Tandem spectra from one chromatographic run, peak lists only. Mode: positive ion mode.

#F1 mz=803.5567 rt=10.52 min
peak_mz | RelativeIntensity
---: | ---:
117.090 | 640
389.253 | 582
447.288 | 574
467.809 | 703
505.334 | 621
679.459 | 613
801.230 | 1691
801.571 | 2995
801.904 | 1726
803.557 | 10000

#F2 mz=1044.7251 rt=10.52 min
peak_mz | RelativeIntensity
---: | ---:
87.042 | 5601
175.132 | 1885
337.103 | 1780
737.493 | 1675
994.673 | 1544
1023.690 | 2198
1024.195 | 5474
1042.217 | 1624
1042.749 | 1727
1044.728 | 10000

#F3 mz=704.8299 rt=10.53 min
peak_mz | RelativeIntensity
---: | ---:
87.044 | 2391
117.088 | 2334
215.143 | 1709
247.826 | 1479
365.133 | 10000
447.293 | 1775
505.329 | 1454
621.419 | 1323
679.455 | 1462
704.836 | 2400

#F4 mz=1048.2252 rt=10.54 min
peak_mz | RelativeIntensity
---: | ---:
87.044 | 362
1024.718 | 430
1025.200 | 394
1044.219 | 919
1044.720 | 704
1045.232 | 1035
1045.741 | 1325
1046.248 | 887
1046.704 | 4917
1048.223 | 10000

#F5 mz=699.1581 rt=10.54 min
peak_mz | RelativeIntensity
---: | ---:
87.044 | 10000
117.091 | 9959
186.124 | 5309
233.176 | 4817
305.869 | 4280
438.285 | 5805
447.296 | 5146
559.492 | 4365
621.415 | 5764
696.135 | 4980

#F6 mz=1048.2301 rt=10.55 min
peak_mz | RelativeIntensity
---: | ---:
81.031 | 487
117.090 | 359
1023.708 | 392
1024.214 | 438
1044.241 | 578
1045.249 | 813
1045.746 | 1643
1046.253 | 1124
1046.703 | 4707
1048.230 | 10000

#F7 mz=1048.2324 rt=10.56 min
peak_mz | RelativeIntensity
---: | ---:
87.045 | 265
563.385 | 268
1024.209 | 311
1044.245 | 317
1044.729 | 744
1045.246 | 762
1045.740 | 823
1046.251 | 1158
1046.708 | 3909
1048.231 | 10000

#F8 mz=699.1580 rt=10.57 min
peak_mz | RelativeIntensity
---: | ---:
87.042 | 6947
117.089 | 10000
175.132 | 6483
302.211 | 5044
331.211 | 4959
389.247 | 6777
409.278 | 5721
438.297 | 4831
505.344 | 5169
559.522 | 5298

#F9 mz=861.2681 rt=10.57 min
peak_mz | RelativeIntensity
---: | ---:
706.492 | 578
802.883 | 723
803.217 | 685
803.546 | 622
857.666 | 2356
858.567 | 484
858.671 | 1388
859.280 | 948
859.627 | 2117
861.266 | 10000

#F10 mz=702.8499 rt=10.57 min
peak_mz | RelativeIntensity
---: | ---:
99.079 | 4434
117.092 | 5688
175.132 | 4619
244.168 | 4661
365.138 | 10000
438.288 | 4661
447.291 | 4309
679.466 | 4268
699.461 | 4226
699.980 | 6616

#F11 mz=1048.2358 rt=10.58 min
peak_mz | RelativeIntensity
---: | ---:
563.374 | 310
679.461 | 235
737.494 | 328
1044.236 | 286
1044.732 | 232
1045.250 | 1118
1045.755 | 955
1046.258 | 769
1046.706 | 2385
1048.228 | 10000

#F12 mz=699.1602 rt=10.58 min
peak_mz | RelativeIntensity
---: | ---:
99.079 | 3089
117.089 | 10000
175.132 | 4362
389.247 | 4959
438.291 | 6373
447.293 | 4674
467.304 | 3880
505.322 | 3542
661.453 | 3598
679.457 | 4447

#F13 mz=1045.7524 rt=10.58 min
peak_mz | RelativeIntensity
---: | ---:
87.044 | 3960
117.090 | 1980
389.246 | 2262
505.332 | 2185
679.458 | 1697
737.505 | 2057
1027.722 | 1953
1042.777 | 2390
1044.226 | 5732
1045.751 | 10000

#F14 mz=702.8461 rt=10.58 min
peak_mz | RelativeIntensity
---: | ---:
175.133 | 3894
215.147 | 3430
267.174 | 3564
273.187 | 3838
365.136 | 10000
389.256 | 4126
438.285 | 3552
447.294 | 4070
467.305 | 3347
679.464 | 3442

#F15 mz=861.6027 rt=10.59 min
peak_mz | RelativeIntensity
---: | ---:
803.220 | 1827
803.549 | 725
857.583 | 979
857.670 | 1989
858.584 | 894
858.669 | 1249
859.286 | 1535
859.609 | 4820
859.943 | 2376
861.600 | 10000

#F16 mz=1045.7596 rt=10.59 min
peak_mz | RelativeIntensity
---: | ---:
87.045 | 5652
157.120 | 3038
175.135 | 3616
447.288 | 2769
621.419 | 2807
737.509 | 3077
795.539 | 5999
853.580 | 4154
1044.225 | 6113
1045.751 | 10000

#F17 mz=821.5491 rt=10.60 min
peak_mz | RelativeIntensity
---: | ---:
296.178 | 1482
706.825 | 1250
785.519 | 1250
802.876 | 1782
803.230 | 2384
803.566 | 2800
803.892 | 1829
818.569 | 2107
819.907 | 3264
821.545 | 10000

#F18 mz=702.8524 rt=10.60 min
peak_mz | RelativeIntensity
---: | ---:
87.043 | 4209
99.080 | 4890
117.090 | 6152
186.124 | 4617
365.138 | 10000
447.294 | 6919
467.311 | 4292
621.424 | 4771
679.465 | 4343
699.473 | 6118

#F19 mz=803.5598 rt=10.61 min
peak_mz | RelativeIntensity
---: | ---:
175.134 | 392
233.176 | 484
383.261 | 395
447.297 | 411
505.336 | 426
795.549 | 587
801.239 | 1435
801.572 | 2588
801.910 | 1809
803.558 | 10000

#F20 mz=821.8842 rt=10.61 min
peak_mz | RelativeIntensity
---: | ---:
87.044 | 1420
430.343 | 697
802.891 | 938
803.232 | 2155
803.557 | 684
818.821 | 697
818.916 | 1064
819.900 | 2206
820.237 | 1470
821.887 | 10000

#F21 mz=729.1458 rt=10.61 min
peak_mz | RelativeIntensity
---: | ---:
685.438 | 10000
686.442 | 3867
706.158 | 6323
706.487 | 5371
706.823 | 3267
707.158 | 1643
725.487 | 2034
725.581 | 1874
725.823 | 2937
727.478 | 3708

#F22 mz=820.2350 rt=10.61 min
peak_mz | RelativeIntensity
---: | ---:
81.032 | 1903
87.042 | 4915
117.091 | 2422
706.490 | 2041
803.572 | 2629
816.051 | 5054
816.568 | 6436
817.072 | 2041
818.589 | 2698
820.230 | 10000

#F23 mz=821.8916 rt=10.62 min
peak_mz | RelativeIntensity
---: | ---:
87.045 | 1960
706.819 | 980
802.892 | 1499
803.226 | 2360
803.898 | 1239
818.261 | 1476
818.572 | 1169
819.890 | 2184
820.240 | 2620
821.890 | 10000

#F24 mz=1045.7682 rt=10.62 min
peak_mz | RelativeIntensity
---: | ---:
87.045 | 9610
117.092 | 5859
175.133 | 6952
447.299 | 6016
563.376 | 6173
621.418 | 9144
737.516 | 10000
795.549 | 6173
911.624 | 6799
1044.224 | 8441

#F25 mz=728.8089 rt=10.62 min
peak_mz | RelativeIntensity
---: | ---:
685.437 | 10000
686.434 | 3782
706.153 | 3862
706.491 | 2708
706.820 | 2054
707.155 | 2037
725.152 | 1809
725.487 | 4231
725.593 | 1719
725.832 | 2185

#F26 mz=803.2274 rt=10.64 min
peak_mz | RelativeIntensity
---: | ---:
117.091 | 597
438.282 | 363
554.375 | 446
563.385 | 301
795.550 | 530
796.555 | 301
800.560 | 360
801.237 | 1240
801.569 | 1522
803.222 | 10000

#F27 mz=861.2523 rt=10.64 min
peak_mz | RelativeIntensity
---: | ---:
117.090 | 2427
447.293 | 3172
802.889 | 2395
803.211 | 2395
803.552 | 4369
803.887 | 3916
857.665 | 8349
858.669 | 6861
859.289 | 5890
859.624 | 10000

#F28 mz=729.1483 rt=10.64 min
peak_mz | RelativeIntensity
---: | ---:
685.435 | 10000
686.445 | 5186
706.151 | 5239
706.484 | 5107
706.825 | 2559
707.153 | 1833
725.490 | 3513
725.821 | 3176
726.167 | 2075
727.473 | 3716

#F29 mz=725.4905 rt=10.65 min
peak_mz | RelativeIntensity
---: | ---:
685.433 | 10000
686.444 | 4290
706.144 | 3547
706.483 | 2708
706.817 | 2424
707.152 | 1611
723.164 | 1378
723.499 | 1788
723.833 | 1414
725.496 | 5684

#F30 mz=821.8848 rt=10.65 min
peak_mz | RelativeIntensity
---: | ---:
87.044 | 1465
685.432 | 1416
706.485 | 840
802.895 | 1500
803.225 | 3025
803.563 | 972
819.592 | 1008
819.911 | 1621
820.241 | 2556
821.887 | 10000

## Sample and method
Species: Homo sapiens
Instrument: maXis
Preparation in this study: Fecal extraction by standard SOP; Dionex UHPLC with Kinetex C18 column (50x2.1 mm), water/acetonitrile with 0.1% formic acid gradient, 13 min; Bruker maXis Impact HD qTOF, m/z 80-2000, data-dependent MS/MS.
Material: feces
Title: Danone fermentation study
Keywords: fecal, fermentation, fermented foods
